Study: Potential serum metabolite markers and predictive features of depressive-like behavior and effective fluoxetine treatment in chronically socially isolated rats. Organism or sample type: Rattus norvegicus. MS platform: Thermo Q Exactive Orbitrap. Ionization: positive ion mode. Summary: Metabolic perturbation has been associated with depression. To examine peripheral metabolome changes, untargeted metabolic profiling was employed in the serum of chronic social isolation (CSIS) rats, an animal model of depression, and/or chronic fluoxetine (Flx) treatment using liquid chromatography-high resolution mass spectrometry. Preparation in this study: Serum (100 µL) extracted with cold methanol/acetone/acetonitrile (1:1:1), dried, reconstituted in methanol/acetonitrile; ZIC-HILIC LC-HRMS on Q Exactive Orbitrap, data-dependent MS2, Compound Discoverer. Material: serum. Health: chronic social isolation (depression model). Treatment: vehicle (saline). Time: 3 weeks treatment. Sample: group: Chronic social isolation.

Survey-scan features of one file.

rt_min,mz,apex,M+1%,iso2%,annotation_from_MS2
1.39,177.0461,4.4e6,11,30,
1.39,163.0305,1.7e6,-,-,C10H8Cl+
1.50,265.0634,6.1e6,-,-,C12H13N2O3S+
1.50,144.9818,1.8e6,-,-,
1.50,239.1482,1.7e6,-,-,
1.55,123.0549,1.4e8,7,-,Nicotinamide; C6H6N2O [M+H]+
1.55,118.0648,1.1e7,-,-,
1.55,100.0754,5.8e6,6,-,
1.55,146.0597,5.6e6,-,-,
1.55,174.0545,2.5e6,-,-,
1.55,124.0389,1.7e6,-,-,
1.55,281.0580,1.6e6,-,-,
1.61,162.0545,2.2e6,-,-,
1.61,111.0551,2.0e6,-,-,C5H7N2O+
1.61,219.1124,1.6e6,-,-,N-Acetylserotonin; C12H14N2O2 [M+H]+
1.66,84.0636,3.6e6,-,-,
1.66,95.0602,2.5e6,-,-,
1.72,81.0446,5.8e6,-,-,C4H5N2+
1.72,144.9818,1.6e6,5,-,
1.77,386.1354,2.2e7,18,30,
1.77,220.1175,1.3e7,-,-,pantothenic acid; C9H17NO5 [M+H]+
1.77,84.0635,4.2e6,-,-,
1.83,153.0655,4.8e7,8,-,C7H8N2O2 [M+H]+
1.83,177.0655,2.3e7,9,-,
1.83,154.0495,9.8e6,8,-,C7H8NO3+
1.88,166.0414,3.2e7,-,-,C9H9ClN+
1.88,168.0384,9.8e6,-,-,
1.88,126.0183,2.4e6,-,-,
2.05,649.4741,1.3e7,45,9,
2.05,185.1280,3.3e6,12,-,C9H17N2O2+
2.10,224.0832,5.6e8,13,32,C12H15ClNO+
2.10,207.0567,1.4e8,13,31,C12H12ClO+
2.10,125.0150,5.4e7,7,31,C7H6Cl+
2.10,166.0415,5.4e7,9,33,C9H9ClN+
2.10,179.0618,3.5e7,11,32,C11H12Cl+
2.10,206.0727,8.0e6,13,32,
2.10,163.0305,4.0e6,12,32,C10H8Cl+
2.10,189.0461,4.0e6,9,31,C12H10Cl+
2.10,165.0098,3.3e6,9,35,
2.10,165.0462,2.3e6,-,-,
